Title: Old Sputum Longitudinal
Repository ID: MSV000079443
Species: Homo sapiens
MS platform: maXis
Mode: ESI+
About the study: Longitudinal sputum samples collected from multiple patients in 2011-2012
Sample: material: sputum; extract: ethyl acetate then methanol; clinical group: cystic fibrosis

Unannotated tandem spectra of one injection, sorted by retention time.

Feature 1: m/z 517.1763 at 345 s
[mz 155.0476 | intensity 59; mz 160.9468 | intensity 69; mz 211.0638 | intensity 75; mz 264.1627 | intensity 56; mz 264.2597 | intensity 58; mz 289.0697 | intensity 59; mz 292.9183 | intensity 100; mz 323.0554 | intensity 69; mz 325.1041 | intensity 58; mz 499.1142 | intensity 61]

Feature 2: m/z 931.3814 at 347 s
[mz 380.2819 | intensity 9; mz 386.1199 | intensity 7; mz 517.1154 | intensity 7; mz 517.1696 | intensity 100; mz 518.1703 | intensity 20; mz 519.2426 | intensity 11; mz 527.1987 | intensity 8; mz 623.1099 | intensity 9; mz 720.9131 | intensity 7; mz 812.0760 | intensity 9]

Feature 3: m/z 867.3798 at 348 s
[mz 338.3005 | intensity 17; mz 437.1917 | intensity 25; mz 451.2178 | intensity 16; mz 453.1631 | intensity 100; mz 454.1643 | intensity 42; mz 454.2137 | intensity 15; mz 455.1674 | intensity 25; mz 456.1875 | intensity 16; mz 560.8425 | intensity 15; mz 865.2606 | intensity 22]

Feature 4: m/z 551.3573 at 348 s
[mz 133.9686 | intensity 47; mz 211.0380 | intensity 45; mz 213.0167 | intensity 54; mz 226.9431 | intensity 45; mz 233.0773 | intensity 45; mz 237.1009 | intensity 46; mz 347.3327 | intensity 54; mz 411.8484 | intensity 48; mz 510.0863 | intensity 46; mz 551.3548 | intensity 100]

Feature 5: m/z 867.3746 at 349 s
[mz 437.1855 | intensity 20; mz 438.1980 | intensity 29; mz 451.2044 | intensity 29; mz 453.1641 | intensity 100; mz 454.1668 | intensity 43; mz 455.1751 | intensity 60; mz 457.3182 | intensity 19; mz 525.3182 | intensity 17; mz 619.2568 | intensity 18; mz 688.0487 | intensity 17]

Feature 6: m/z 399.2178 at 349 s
[mz 150.1105 | intensity 53; mz 178.1060 | intensity 49; mz 185.0927 | intensity 44; mz 197.9296 | intensity 51; mz 201.0375 | intensity 56; mz 214.9753 | intensity 62; mz 306.0319 | intensity 43; mz 338.3367 | intensity 100; mz 339.3404 | intensity 58; mz 382.1969 | intensity 47]

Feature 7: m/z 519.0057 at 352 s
[mz 155.9631 | intensity 62; mz 233.0710 | intensity 58; mz 304.9539 | intensity 61; mz 322.0729 | intensity 57; mz 395.4845 | intensity 58; mz 424.4760 | intensity 59; mz 442.4814 | intensity 100; mz 470.1358 | intensity 64; mz 480.9612 | intensity 59; mz 498.4980 | intensity 90]

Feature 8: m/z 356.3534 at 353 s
[mz 106.0810 | intensity 19; mz 129.0862 | intensity 17; mz 265.9736 | intensity 19; mz 283.2174 | intensity 19; mz 292.3264 | intensity 18; mz 293.1467 | intensity 16; mz 336.3221 | intensity 23; mz 338.3518 | intensity 27; mz 339.2122 | intensity 17; mz 354.3293 | intensity 100]

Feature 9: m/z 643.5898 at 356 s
[mz 121.0100 | intensity 56; mz 122.0153 | intensity 32; mz 137.0058 | intensity 29; mz 194.1246 | intensity 27; mz 231.0254 | intensity 32; mz 323.1629 | intensity 28; mz 374.3036 | intensity 28; mz 391.3076 | intensity 100; mz 407.2963 | intensity 34; mz 508.2185 | intensity 29]

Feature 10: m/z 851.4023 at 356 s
[mz 180.1003 | intensity 15; mz 232.2426 | intensity 12; mz 284.9376 | intensity 18; mz 425.9202 | intensity 13; mz 433.3554 | intensity 13; mz 437.1897 | intensity 100; mz 438.1927 | intensity 29; mz 524.4614 | intensity 15; mz 571.8883 | intensity 13; mz 807.9858 | intensity 21]

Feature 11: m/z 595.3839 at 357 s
[mz 121.0590 | intensity 39; mz 205.1231 | intensity 41; mz 236.8282 | intensity 38; mz 248.2922 | intensity 37; mz 302.0529 | intensity 39; mz 400.2862 | intensity 43; mz 419.2416 | intensity 41; mz 572.2500 | intensity 42; mz 593.3630 | intensity 39; mz 595.3837 | intensity 100]

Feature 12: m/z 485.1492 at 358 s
[mz 86.9539 | intensity 48; mz 114.9388 | intensity 46; mz 261.0259 | intensity 50; mz 277.0206 | intensity 55; mz 303.1050 | intensity 51; mz 335.1461 | intensity 100; mz 339.0986 | intensity 60; mz 371.2345 | intensity 47; mz 377.2540 | intensity 50; mz 382.7962 | intensity 50]

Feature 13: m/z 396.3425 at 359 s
[mz 136.9236 | intensity 28; mz 198.9640 | intensity 31; mz 205.9133 | intensity 30; mz 206.0190 | intensity 33; mz 225.9371 | intensity 32; mz 228.9827 | intensity 31; mz 310.3106 | intensity 31; mz 335.1463 | intensity 57; mz 336.3210 | intensity 100; mz 376.2347 | intensity 35]

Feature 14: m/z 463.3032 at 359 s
[mz 116.0743 | intensity 25; mz 175.0367 | intensity 21; mz 204.9267 | intensity 26; mz 211.0901 | intensity 23; mz 287.0136 | intensity 21; mz 287.0372 | intensity 24; mz 305.0281 | intensity 22; mz 356.3531 | intensity 22; mz 407.0818 | intensity 26; mz 463.2997 | intensity 100]

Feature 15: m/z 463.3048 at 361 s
[mz 123.1101 | intensity 20; mz 256.9087 | intensity 22; mz 261.0292 | intensity 17; mz 287.0255 | intensity 17; mz 289.1342 | intensity 22; mz 336.0209 | intensity 19; mz 353.8480 | intensity 21; mz 364.2223 | intensity 19; mz 448.2252 | intensity 17; mz 463.3013 | intensity 100]

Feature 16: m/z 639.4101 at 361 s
[mz 223.0129 | intensity 53; mz 313.1840 | intensity 50; mz 370.8705 | intensity 52; mz 414.0841 | intensity 52; mz 432.8960 | intensity 45; mz 437.1867 | intensity 53; mz 469.7616 | intensity 47; mz 581.2518 | intensity 100; mz 582.2434 | intensity 50; mz 639.4005 | intensity 52]

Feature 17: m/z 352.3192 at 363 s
[mz 124.9958 | intensity 44; mz 156.9412 | intensity 22; mz 176.9316 | intensity 23; mz 184.0647 | intensity 100; mz 184.0925 | intensity 23; mz 264.2644 | intensity 37; mz 265.2666 | intensity 33; mz 295.1735 | intensity 22; mz 311.3767 | intensity 36; mz 335.1934 | intensity 23]

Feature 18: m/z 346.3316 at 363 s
[mz 88.0688 | intensity 26; mz 91.0494 | intensity 19; mz 168.9106 | intensity 22; mz 185.1062 | intensity 18; mz 194.9376 | intensity 22; mz 241.2329 | intensity 20; mz 284.2931 | intensity 21; mz 298.3078 | intensity 100; mz 344.3598 | intensity 21; mz 346.3347 | intensity 30]

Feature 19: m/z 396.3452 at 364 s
[mz 164.9239 | intensity 9; mz 213.8770 | intensity 8; mz 254.9066 | intensity 11; mz 272.9427 | intensity 8; mz 296.2923 | intensity 9; mz 312.1706 | intensity 10; mz 329.3148 | intensity 10; mz 334.0688 | intensity 11; mz 338.3389 | intensity 15; mz 396.3457 | intensity 100]

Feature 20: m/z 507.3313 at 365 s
[mz 187.0113 | intensity 15; mz 283.9946 | intensity 14; mz 288.9243 | intensity 15; mz 296.9776 | intensity 18; mz 352.3188 | intensity 16; mz 374.3227 | intensity 16; mz 428.8445 | intensity 15; mz 498.9810 | intensity 17; mz 503.8459 | intensity 16; mz 507.3276 | intensity 100]

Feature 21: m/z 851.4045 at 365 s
[mz 180.0629 | intensity 30; mz 417.1584 | intensity 32; mz 437.1926 | intensity 100; mz 438.1894 | intensity 55; mz 499.1721 | intensity 39; mz 515.9124 | intensity 33; mz 552.2717 | intensity 29; mz 653.2533 | intensity 26; mz 674.7796 | intensity 32; mz 808.0051 | intensity 40]

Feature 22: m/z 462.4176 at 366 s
[mz 220.9733 | intensity 22; mz 269.0127 | intensity 21; mz 285.0362 | intensity 30; mz 304.0583 | intensity 23; mz 401.3656 | intensity 21; mz 412.2076 | intensity 22; mz 431.8202 | intensity 20; mz 443.1513 | intensity 23; mz 453.0821 | intensity 21; mz 462.4125 | intensity 100]

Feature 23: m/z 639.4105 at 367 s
[mz 279.1505 | intensity 54; mz 281.1219 | intensity 51; mz 288.9345 | intensity 49; mz 317.7068 | intensity 49; mz 391.3029 | intensity 66; mz 436.8996 | intensity 54; mz 521.9220 | intensity 50; mz 525.1722 | intensity 63; mz 582.2347 | intensity 54; mz 639.4011 | intensity 100]

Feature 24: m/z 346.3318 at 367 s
[mz 88.0688 | intensity 17; mz 118.0815 | intensity 22; mz 196.1200 | intensity 17; mz 216.9547 | intensity 20; mz 284.2889 | intensity 28; mz 298.3076 | intensity 100; mz 298.3406 | intensity 20; mz 299.3107 | intensity 55; mz 344.3467 | intensity 18; mz 346.3323 | intensity 40]

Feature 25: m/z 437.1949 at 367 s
[mz 145.0973 | intensity 73; mz 164.9750 | intensity 62; mz 165.0312 | intensity 63; mz 196.8674 | intensity 68; mz 303.1361 | intensity 77; mz 311.1275 | intensity 73; mz 316.1483 | intensity 86; mz 370.8204 | intensity 72; mz 422.2328 | intensity 73; mz 437.1945 | intensity 100]

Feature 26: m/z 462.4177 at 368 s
[mz 156.0700 | intensity 63; mz 193.0118 | intensity 61; mz 241.8173 | intensity 65; mz 244.9717 | intensity 64; mz 266.1779 | intensity 60; mz 354.8665 | intensity 74; mz 356.3467 | intensity 64; mz 377.1805 | intensity 60; mz 400.3741 | intensity 100; mz 410.4402 | intensity 67]

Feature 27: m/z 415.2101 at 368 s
[mz 50.9578 | intensity 18; mz 119.0766 | intensity 25; mz 146.1129 | intensity 35; mz 172.9921 | intensity 17; mz 189.0137 | intensity 20; mz 263.9656 | intensity 19; mz 312.3207 | intensity 32; mz 356.2997 | intensity 18; mz 356.3476 | intensity 100; mz 413.2301 | intensity 17]

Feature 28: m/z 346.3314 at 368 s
[mz 88.0650 | intensity 11; mz 118.0782 | intensity 31; mz 123.9259 | intensity 11; mz 249.1769 | intensity 11; mz 267.2794 | intensity 11; mz 280.0652 | intensity 13; mz 298.3075 | intensity 100; mz 299.3086 | intensity 34; mz 300.2918 | intensity 11; mz 346.3285 | intensity 11]

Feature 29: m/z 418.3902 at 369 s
[mz 77.0539 | intensity 16; mz 135.0141 | intensity 13; mz 171.0558 | intensity 15; mz 268.3025 | intensity 14; mz 275.9584 | intensity 18; mz 312.3199 | intensity 23; mz 337.8977 | intensity 15; mz 356.3503 | intensity 100; mz 357.3542 | intensity 24; mz 418.3900 | intensity 43]

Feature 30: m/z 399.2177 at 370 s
[mz 102.0839 | intensity 32; mz 180.9582 | intensity 31; mz 184.0708 | intensity 37; mz 190.0160 | intensity 30; mz 264.2681 | intensity 35; mz 296.2886 | intensity 30; mz 338.3375 | intensity 100; mz 359.2497 | intensity 39; mz 363.2580 | intensity 39; mz 371.7479 | intensity 33]

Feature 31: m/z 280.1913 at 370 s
[mz 101.9995 | intensity 30; mz 114.9152 | intensity 31; mz 149.0190 | intensity 31; mz 150.0908 | intensity 38; mz 190.0407 | intensity 29; mz 194.0735 | intensity 53; mz 195.0787 | intensity 45; mz 224.1213 | intensity 100; mz 225.1314 | intensity 37; mz 280.1892 | intensity 88]

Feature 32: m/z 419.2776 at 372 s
[mz 127.8480 | intensity 13; mz 146.1248 | intensity 14; mz 200.0964 | intensity 12; mz 256.2533 | intensity 12; mz 293.1431 | intensity 15; mz 327.8109 | intensity 13; mz 356.3488 | intensity 13; mz 357.3466 | intensity 23; mz 362.2541 | intensity 16; mz 419.2728 | intensity 100]

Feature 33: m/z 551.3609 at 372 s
[mz 246.0931 | intensity 23; mz 265.0106 | intensity 20; mz 317.9053 | intensity 21; mz 353.2642 | intensity 22; mz 357.0548 | intensity 22; mz 371.2572 | intensity 21; mz 403.0292 | intensity 20; mz 410.8312 | intensity 24; mz 549.4419 | intensity 21; mz 551.3560 | intensity 100]

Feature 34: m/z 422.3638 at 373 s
[mz 128.9799 | intensity 60; mz 166.9923 | intensity 62; mz 220.9290 | intensity 63; mz 249.1645 | intensity 96; mz 336.9915 | intensity 66; mz 340.1104 | intensity 62; mz 396.9693 | intensity 68; mz 410.2911 | intensity 67; mz 419.2976 | intensity 81; mz 420.2792 | intensity 100]

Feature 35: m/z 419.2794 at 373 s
[mz 87.1023 | intensity 84; mz 91.0456 | intensity 58; mz 149.0193 | intensity 73; mz 245.1795 | intensity 100; mz 267.9565 | intensity 92; mz 293.1285 | intensity 66; mz 333.1639 | intensity 72; mz 357.2843 | intensity 62; mz 403.1891 | intensity 71; mz 411.3839 | intensity 64]

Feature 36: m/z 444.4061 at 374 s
[mz 147.1151 | intensity 23; mz 155.0997 | intensity 25; mz 220.9319 | intensity 23; mz 272.1283 | intensity 25; mz 289.1476 | intensity 26; mz 317.9977 | intensity 24; mz 338.3392 | intensity 55; mz 339.3464 | intensity 32; mz 382.3625 | intensity 86; mz 444.4059 | intensity 100]

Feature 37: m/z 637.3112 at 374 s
[mz 107.9619 | intensity 46; mz 122.0857 | intensity 50; mz 159.0544 | intensity 49; mz 217.0779 | intensity 50; mz 355.0316 | intensity 46; mz 525.1769 | intensity 55; mz 581.2322 | intensity 100; mz 582.2391 | intensity 47; mz 582.9749 | intensity 47; mz 584.0994 | intensity 51]

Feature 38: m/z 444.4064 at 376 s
[mz 269.1236 | intensity 14; mz 277.1695 | intensity 14; mz 280.2719 | intensity 13; mz 338.3366 | intensity 14; mz 382.3652 | intensity 60; mz 383.3682 | intensity 31; mz 384.3800 | intensity 20; mz 412.1187 | intensity 20; mz 431.3242 | intensity 16; mz 444.4027 | intensity 100]

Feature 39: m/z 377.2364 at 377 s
[mz 104.9943 | intensity 60; mz 119.0091 | intensity 100; mz 180.9502 | intensity 16; mz 182.1432 | intensity 23; mz 264.2693 | intensity 15; mz 273.1201 | intensity 17; mz 312.3237 | intensity 20; mz 313.3197 | intensity 22; mz 314.3289 | intensity 18; mz 375.2562 | intensity 26]

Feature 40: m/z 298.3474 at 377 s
[mz 95.0760 | intensity 32; mz 105.0604 | intensity 26; mz 156.1718 | intensity 34; mz 158.1923 | intensity 26; mz 170.1073 | intensity 26; mz 186.2114 | intensity 37; mz 198.0695 | intensity 25; mz 233.2137 | intensity 26; mz 248.9162 | intensity 23; mz 298.3430 | intensity 100]

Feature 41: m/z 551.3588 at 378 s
[mz 161.0150 | intensity 39; mz 210.0476 | intensity 37; mz 300.8990 | intensity 38; mz 326.2710 | intensity 39; mz 329.0945 | intensity 42; mz 397.0088 | intensity 37; mz 489.1812 | intensity 41; mz 509.0952 | intensity 38; mz 510.1127 | intensity 43; mz 551.3539 | intensity 100]

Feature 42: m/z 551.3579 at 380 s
[mz 115.9547 | intensity 26; mz 134.1117 | intensity 25; mz 155.0079 | intensity 27; mz 303.2260 | intensity 28; mz 365.0235 | intensity 31; mz 398.3179 | intensity 26; mz 409.3725 | intensity 30; mz 425.1688 | intensity 27; mz 509.0956 | intensity 37; mz 551.3574 | intensity 100]

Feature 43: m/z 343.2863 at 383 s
[mz 184.0695 | intensity 100; mz 241.2328 | intensity 90; mz 264.2626 | intensity 88; mz 272.8835 | intensity 49; mz 284.2193 | intensity 56; mz 293.2181 | intensity 50; mz 306.8991 | intensity 43; mz 331.1804 | intensity 53; mz 339.2267 | intensity 48; mz 341.2543 | intensity 43]

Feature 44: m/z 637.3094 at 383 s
[mz 109.1434 | intensity 33; mz 263.2452 | intensity 35; mz 267.1819 | intensity 35; mz 324.8925 | intensity 35; mz 355.0314 | intensity 40; mz 380.3632 | intensity 41; mz 411.0894 | intensity 41; mz 581.2367 | intensity 100; mz 582.2483 | intensity 52; mz 637.3055 | intensity 44]

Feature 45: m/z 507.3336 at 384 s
[mz 73.0449 | intensity 23; mz 232.1000 | intensity 9; mz 250.9356 | intensity 10; mz 265.2633 | intensity 9; mz 291.1537 | intensity 9; mz 315.1974 | intensity 12; mz 371.2649 | intensity 14; mz 373.2495 | intensity 11; mz 462.3438 | intensity 10; mz 507.3271 | intensity 100]

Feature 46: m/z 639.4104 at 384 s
[mz 239.0561 | intensity 33; mz 307.1431 | intensity 30; mz 314.1880 | intensity 28; mz 393.0864 | intensity 33; mz 421.0193 | intensity 34; mz 535.2367 | intensity 29; mz 556.8208 | intensity 31; mz 581.2419 | intensity 100; mz 637.2958 | intensity 51; mz 639.4042 | intensity 85]

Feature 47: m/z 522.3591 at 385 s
[mz 110.0557 | intensity 32; mz 128.9482 | intensity 30; mz 184.0649 | intensity 100; mz 185.0727 | intensity 34; mz 223.0394 | intensity 35; mz 316.0527 | intensity 34; mz 431.9399 | intensity 31; mz 441.2099 | intensity 36; mz 442.9823 | intensity 30; mz 459.2858 | intensity 31]

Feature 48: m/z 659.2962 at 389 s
[mz 161.1134 | intensity 76; mz 248.9131 | intensity 71; mz 301.1371 | intensity 81; mz 304.8912 | intensity 100; mz 323.1805 | intensity 74; mz 337.9489 | intensity 69; mz 349.1590 | intensity 72; mz 366.8503 | intensity 72; mz 379.2192 | intensity 86; mz 656.3279 | intensity 71]

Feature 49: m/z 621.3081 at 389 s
[mz 178.9991 | intensity 33; mz 189.1750 | intensity 35; mz 283.0113 | intensity 100; mz 395.1635 | intensity 35; mz 421.2315 | intensity 33; mz 441.2447 | intensity 71; mz 442.2355 | intensity 33; mz 475.2924 | intensity 33; mz 487.1063 | intensity 36; mz 621.3007 | intensity 61]

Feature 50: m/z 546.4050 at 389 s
[mz 89.0499 | intensity 85; mz 133.0860 | intensity 79; mz 184.0715 | intensity 100; mz 193.1195 | intensity 84; mz 203.1218 | intensity 87; mz 248.2105 | intensity 79; mz 252.2673 | intensity 82; mz 280.9749 | intensity 75; mz 313.1836 | intensity 87; mz 509.1021 | intensity 85]

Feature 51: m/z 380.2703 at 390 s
[mz 244.1338 | intensity 21; mz 336.9329 | intensity 23; mz 342.9229 | intensity 20; mz 359.2423 | intensity 21; mz 362.2541 | intensity 33; mz 362.7691 | intensity 27; mz 363.2632 | intensity 26; mz 363.3529 | intensity 24; mz 371.2638 | intensity 100; mz 371.7632 | intensity 25]

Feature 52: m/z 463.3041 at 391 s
[mz 128.9483 | intensity 10; mz 185.1116 | intensity 8; mz 262.0619 | intensity 10; mz 292.2971 | intensity 12; mz 296.1930 | intensity 9; mz 298.1342 | intensity 8; mz 308.6828 | intensity 8; mz 362.7542 | intensity 8; mz 376.8465 | intensity 8; mz 463.3014 | intensity 100]

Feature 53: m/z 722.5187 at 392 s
[mz 361.2726 | intensity 86; mz 361.3232 | intensity 88; mz 362.2731 | intensity 64; mz 364.2503 | intensity 100; mz 380.3400 | intensity 70; mz 390.2733 | intensity 60; mz 542.2096 | intensity 70; mz 549.4607 | intensity 64; mz 616.9370 | intensity 61; mz 666.4908 | intensity 100]

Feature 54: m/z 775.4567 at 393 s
[mz 77.0609 | intensity 42; mz 159.0042 | intensity 47; mz 315.1868 | intensity 46; mz 361.2719 | intensity 60; mz 388.2924 | intensity 48; mz 399.2144 | intensity 100; mz 400.2145 | intensity 65; mz 408.2946 | intensity 48; mz 668.5200 | intensity 55; mz 688.3825 | intensity 50]

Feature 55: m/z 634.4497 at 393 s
[mz 227.0927 | intensity 42; mz 283.1536 | intensity 48; mz 381.2911 | intensity 41; mz 393.0703 | intensity 40; mz 430.0771 | intensity 43; mz 488.1081 | intensity 50; mz 520.5137 | intensity 40; mz 577.3678 | intensity 50; mz 578.5252 | intensity 39; mz 581.2346 | intensity 100]

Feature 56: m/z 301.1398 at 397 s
[mz 121.0067 | intensity 100; mz 129.0635 | intensity 30; mz 136.9980 | intensity 32; mz 149.0495 | intensity 31; mz 152.9988 | intensity 68; mz 154.9758 | intensity 31; mz 155.0125 | intensity 29; mz 172.1113 | intensity 31; mz 212.9730 | intensity 28; mz 238.0913 | intensity 27]

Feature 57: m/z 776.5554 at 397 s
[mz 204.0957 | intensity 33; mz 313.1718 | intensity 34; mz 380.3490 | intensity 40; mz 399.2135 | intensity 52; mz 400.2082 | intensity 34; mz 419.1763 | intensity 100; mz 420.1819 | intensity 52; mz 432.8585 | intensity 36; mz 523.4778 | intensity 35; mz 723.5595 | intensity 42]

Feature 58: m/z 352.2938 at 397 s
[mz 121.0546 | intensity 13; mz 124.9946 | intensity 18; mz 149.1005 | intensity 15; mz 184.0684 | intensity 89; mz 195.1349 | intensity 16; mz 264.2635 | intensity 100; mz 265.2635 | intensity 22; mz 292.1698 | intensity 15; mz 306.1642 | intensity 14; mz 312.2831 | intensity 15]

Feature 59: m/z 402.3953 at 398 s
[mz 85.0479 | intensity 7; mz 132.0941 | intensity 10; mz 162.9402 | intensity 9; mz 264.2631 | intensity 11; mz 270.2696 | intensity 8; mz 340.3541 | intensity 89; mz 341.3582 | intensity 33; mz 342.3653 | intensity 10; mz 384.3871 | intensity 22; mz 402.3919 | intensity 100]

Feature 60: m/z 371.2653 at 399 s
[mz 176.9925 | intensity 47; mz 180.9526 | intensity 51; mz 239.1393 | intensity 73; mz 258.0418 | intensity 48; mz 326.3405 | intensity 51; mz 356.2336 | intensity 47; mz 362.2562 | intensity 100; mz 362.7578 | intensity 81; mz 369.3820 | intensity 50; mz 371.2625 | intensity 70]
